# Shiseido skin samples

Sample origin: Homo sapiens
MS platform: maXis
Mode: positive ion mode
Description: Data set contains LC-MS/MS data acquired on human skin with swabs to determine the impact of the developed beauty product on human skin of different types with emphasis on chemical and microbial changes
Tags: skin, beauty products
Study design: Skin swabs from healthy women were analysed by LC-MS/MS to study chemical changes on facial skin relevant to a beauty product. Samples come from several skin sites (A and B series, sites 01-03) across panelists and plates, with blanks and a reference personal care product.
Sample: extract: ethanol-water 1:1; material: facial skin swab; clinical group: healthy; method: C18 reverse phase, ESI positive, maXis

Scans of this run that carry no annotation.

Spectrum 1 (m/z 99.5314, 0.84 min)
* 88.5209 [100]
* 82.0178 [95]
* 81.2645 [19]
* 88.3868 [18]
* 90.1389 [18]

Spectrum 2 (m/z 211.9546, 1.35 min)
* 172.9658 [100]
* 133.9823 [87]
* 209.9496 [48]
* 190.9759 [46]
* 124.9732 [44]
* 135.0443 [34]
* 193.0016 [33]
* 115.0373 [33]
* 184.9946 [33]
* 166.9833 [32]
* 192.9680 [29]
* 143.9913 [27]
* 188.9901 [26]
* 193.9774 [26]

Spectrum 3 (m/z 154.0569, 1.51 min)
* 154.0557 [100]
* 134.9869 [23]
* 115.9681 [19]
* 106.9655 [19]
* 116.9763 [14]
* 119.0351 [6]
* 149.0732 [3]

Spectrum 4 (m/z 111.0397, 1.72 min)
* 100.0322 [100]
* 97.0317 [68]
* 88.0254 [42]
* 91.0262 [27]
* 83.1080 [11]

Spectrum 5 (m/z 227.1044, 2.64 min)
* 227.1052 [100]
* 200.9443 [66]
* 85.1035 [44]
* 156.9835 [42]
* 184.9661 [40]
* 221.0733 [39]
* 150.9966 [34]
* 193.9553 [34]
* 205.0938 [32]
* 137.9952 [31]
* 208.9987 [31]
* 207.0087 [9]

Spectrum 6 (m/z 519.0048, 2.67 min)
* 507.4947 [100]
* 498.4905 [23]
* 499.0011 [12]
* 235.0695 [11]
* 516.5109 [11]
* 362.7863 [11]
* 350.9010 [11]
* 319.9381 [10]
* 499.5070 [9]
* 468.8680 [8]
* 500.9966 [8]
* 202.0515 [8]
* 502.2848 [8]
* 404.4976 [8]

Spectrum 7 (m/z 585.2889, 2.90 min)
* 585.2909 [100]
* 583.2954 [17]
* 481.1991 [9]
* 476.4568 [7]
* 566.8008 [7]
* 303.8677 [6]
* 442.8312 [6]
* 465.8112 [6]
* 439.0858 [6]
* 499.2126 [6]
* 293.1454 [6]
* 528.5690 [6]
* 382.4494 [6]
* 359.8695 [6]

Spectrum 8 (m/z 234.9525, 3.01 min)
* 234.9518 [100]
* 216.9406 [33]
* 219.1214 [12]
* 198.9281 [12]
* 208.9705 [11]
* 199.9589 [10]
* 219.1034 [9]
* 119.0011 [8]
* 217.0798 [5]
* 208.0971 [5]
* 181.0461 [4]
* 200.9235 [3]
* 86.0139 [2]
* 173.9042 [2]

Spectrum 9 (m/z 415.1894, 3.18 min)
* 392.1860 [100]
* 392.6970 [35]
* 368.8863 [23]
* 393.1776 [23]
* 351.8302 [19]
* 189.0390 [18]
* 207.0538 [17]
* 353.0931 [16]
* 378.8691 [15]
* 275.8512 [15]
* 342.8608 [14]
* 382.0126 [14]
* 331.8039 [14]
* 290.0751 [13]

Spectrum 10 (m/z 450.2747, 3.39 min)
* 133.0858 [100]
* 89.0604 [74]
* 177.1103 [56]
* 450.2716 [21]
* 221.1355 [19]
* 448.2215 [19]
* 134.0857 [17]
* 239.1506 [17]
* 283.1744 [16]
* 111.0757 [14]
* 195.1224 [14]
* 102.0702 [12]
* 432.8794 [12]
* 404.1404 [11]

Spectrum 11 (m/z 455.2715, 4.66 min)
* 455.2722 [100]
* 452.7595 [12]
* 452.2632 [7]
* 133.0862 [6]
* 103.0722 [6]
* 453.7616 [5]
* 453.2623 [5]
* 191.1289 [4]
* 117.0906 [4]
* 263.0772 [4]
* 249.1748 [4]
* 107.0890 [4]
* 376.1907 [3]
* 442.8394 [3]

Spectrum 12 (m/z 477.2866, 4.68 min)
* 477.2858 [100]
* 474.7858 [18]
* 475.2689 [15]
* 474.2726 [9]
* 310.8976 [8]
* 432.8511 [7]
* 435.2087 [7]
* 422.9427 [7]
* 277.2073 [7]
* 187.1098 [6]
* 459.8257 [6]
* 253.1646 [6]
* 286.6862 [6]
* 254.8739 [5]

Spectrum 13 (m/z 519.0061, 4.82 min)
* 507.4960 [100]
* 498.4939 [69]
* 517.3000 [50]
* 508.0096 [33]
* 516.3033 [33]
* 499.4945 [29]
* 267.9849 [29]
* 322.0153 [29]
* 499.2807 [24]
* 503.3244 [24]
* 328.7007 [23]
* 390.8907 [23]
* 484.2992 [22]
* 479.2798 [22]

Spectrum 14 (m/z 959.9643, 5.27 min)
* 959.9670 [100]
* 861.1807 [11]
* 631.3041 [11]
* 856.3621 [8]
* 944.6699 [8]
* 747.9142 [8]
* 880.2646 [7]
* 597.7703 [7]
* 752.6849 [7]
* 730.0662 [7]
* 335.1075 [6]
* 598.7632 [6]
* 597.6584 [6]
* 820.4859 [6]

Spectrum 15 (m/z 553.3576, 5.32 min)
* 103.0751 [100]
* 117.0909 [69]
* 551.3018 [63]
* 147.1033 [43]
* 191.1257 [27]
* 238.1467 [22]
* 549.3291 [21]
* 235.1537 [19]
* 550.6649 [18]
* 161.1177 [18]
* 365.2751 [14]
* 279.1121 [14]
* 460.9384 [14]
* 129.0912 [14]

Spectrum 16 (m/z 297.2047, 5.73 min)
* 252.9078 [100]
* 270.9235 [81]
* 293.1317 [72]
* 227.2000 [57]
* 271.1306 [49]
* 239.1616 [45]
* 223.0897 [41]
* 247.0816 [36]
* 279.1323 [27]
* 279.2278 [17]
* 261.9098 [12]
* 127.0678 [11]
* 152.0992 [11]
* 242.2617 [11]

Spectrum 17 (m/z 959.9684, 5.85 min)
* 959.9647 [100]
* 950.4904 [10]
* 957.6645 [10]
* 746.4608 [10]
* 486.8022 [10]
* 155.1044 [9]
* 203.0664 [8]
* 811.6401 [8]
* 385.1610 [8]
* 915.1058 [8]
* 613.7484 [7]
* 271.1240 [7]
* 759.4995 [7]
* 581.1476 [7]

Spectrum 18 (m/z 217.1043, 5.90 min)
* 217.1056 [100]
* 205.9617 [8]
* 181.0647 [8]
* 192.9848 [6]

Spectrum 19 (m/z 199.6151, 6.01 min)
* 149.0109 [100]
* 191.1799 [66]
* 139.1063 [46]
* 154.0741 [42]
* 83.0969 [40]
* 197.1154 [34]
* 197.0701 [34]
* 146.9994 [33]
* 167.0242 [29]
* 131.0043 [25]
* 141.1269 [24]
* 176.9721 [22]
* 153.0052 [7]
* 183.8187 [7]

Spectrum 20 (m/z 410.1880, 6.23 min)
* 387.1749 [100]
* 369.1595 [86]
* 388.1635 [62]
* 172.9472 [53]
* 85.0243 [51]
* 236.9332 [47]
* 350.6928 [40]
* 269.9204 [39]
* 145.0590 [39]
* 251.2288 [38]
* 408.2058 [37]
* 241.9434 [35]
* 393.1836 [35]
* 98.0685 [34]

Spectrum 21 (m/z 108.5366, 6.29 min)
* 98.5125 [100]
* 99.5304 [59]
* 108.5387 [26]
* 97.0277 [25]
* 89.5055 [20]
* 104.0333 [20]
* 75.7807 [4]

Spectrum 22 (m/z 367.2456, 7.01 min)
* 365.2664 [100]
* 211.9517 [12]
* 321.1215 [11]
* 301.9168 [11]
* 336.2207 [10]
* 241.9400 [8]
* 123.1189 [8]
* 261.1143 [8]
* 300.1271 [7]
* 357.2332 [7]
* 339.2918 [6]
* 340.2130 [5]
* 323.1867 [5]
* 307.1982 [5]

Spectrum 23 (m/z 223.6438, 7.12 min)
* 167.0228 [100]
* 194.9475 [73]
* 95.0873 [64]
* 149.0114 [59]
* 100.9754 [59]
* 123.1229 [58]
* 100.9915 [55]
* 97.9938 [52]
* 182.1165 [51]
* 93.0723 [49]
* 137.1303 [47]
* 185.0367 [44]
* 151.0314 [22]
* 214.9324 [10]

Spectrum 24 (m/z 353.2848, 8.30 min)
* 353.2840 [100]
* 290.8999 [31]
* 308.8993 [21]
* 351.2342 [19]
* 313.2900 [18]
* 331.3033 [13]
* 143.0373 [7]
* 129.8996 [7]
* 160.8999 [7]

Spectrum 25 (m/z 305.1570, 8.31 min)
* 305.1576 [100]
* 303.1422 [13]
* 218.9335 [12]
* 265.8940 [12]
* 287.8509 [8]
* 263.8850 [8]
* 193.8743 [7]
* 260.8889 [7]
* 91.0412 [2]
* 85.0628 [2]
* 188.9263 [2]
* 265.2389 [2]
* 287.8925 [2]

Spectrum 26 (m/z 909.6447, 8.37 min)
* 909.6461 [100]
* 906.9586 [2]
* 879.2642 [2]
* 675.5015 [2]
* 722.7705 [2]
* 907.7501 [2]
* 907.6393 [2]
* 283.1763 [2]
* 683.5684 [2]
* 906.6946 [2]
* 907.5732 [1]
* 673.5764 [1]
* 638.5923 [1]
* 887.5727 [1]

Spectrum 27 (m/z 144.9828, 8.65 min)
* 121.9670 [100]
* 144.9800 [63]
* 103.9546 [22]

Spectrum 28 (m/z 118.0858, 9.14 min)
* 118.0853 [100]

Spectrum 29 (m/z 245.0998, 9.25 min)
* 245.0973 [100]
* 175.1010 [34]
* 175.9488 [28]
* 107.9666 [23]
* 150.0517 [22]
* 223.7565 [6]
* 102.8960 [6]

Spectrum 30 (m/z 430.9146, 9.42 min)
* 226.9508 [100]
* 278.8998 [28]
* 228.9794 [22]
* 294.9437 [21]
* 429.2792 [21]
* 237.1221 [18]
* 190.8964 [15]
* 368.8754 [15]
* 429.2343 [15]
* 381.3442 [5]
* 412.4073 [5]
* 184.1520 [4]
* 115.9094 [4]
* 138.1014 [4]

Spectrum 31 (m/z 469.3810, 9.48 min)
* 469.3743 [100]
* 467.3769 [15]
* 287.1690 [14]
* 422.7932 [14]
* 420.7943 [13]
* 270.1903 [13]
* 425.7969 [11]
* 400.7946 [10]
* 400.2417 [10]
* 450.1511 [10]
* 198.9457 [9]
* 213.0310 [7]
* 441.7998 [7]
* 289.1848 [6]

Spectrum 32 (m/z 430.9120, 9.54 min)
* 226.9528 [100]
* 158.9668 [40]
* 278.9067 [38]
* 429.2487 [38]
* 226.9270 [29]
* 251.0954 [27]
* 429.3252 [25]
* 301.8828 [25]
* 300.8871 [24]
* 295.0039 [20]
* 177.0252 [19]
* 294.9322 [17]
* 382.0503 [16]
* 318.0187 [15]

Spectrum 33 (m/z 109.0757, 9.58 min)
* 109.0781 [100]
* 100.5072 [22]

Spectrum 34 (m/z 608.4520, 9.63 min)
* 608.4577 [100]
* 283.3006 [11]
* 404.0533 [10]
* 175.1219 [9]
* 420.7623 [8]
* 174.9569 [7]
* 226.9403 [7]
* 606.4342 [7]
* 125.1332 [6]
* 225.2520 [6]
* 80.9460 [6]
* 304.9706 [5]
* 483.3882 [5]
* 341.3406 [5]

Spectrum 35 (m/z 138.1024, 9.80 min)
* 138.0998 [100]
* 80.9464 [38]
* 108.0676 [36]
* 98.0712 [35]
* 109.0383 [35]

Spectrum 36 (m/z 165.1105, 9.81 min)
* 83.0620 [100]
* 124.0850 [99]
* 123.0787 [93]
* 147.0676 [92]
* 102.1423 [20]
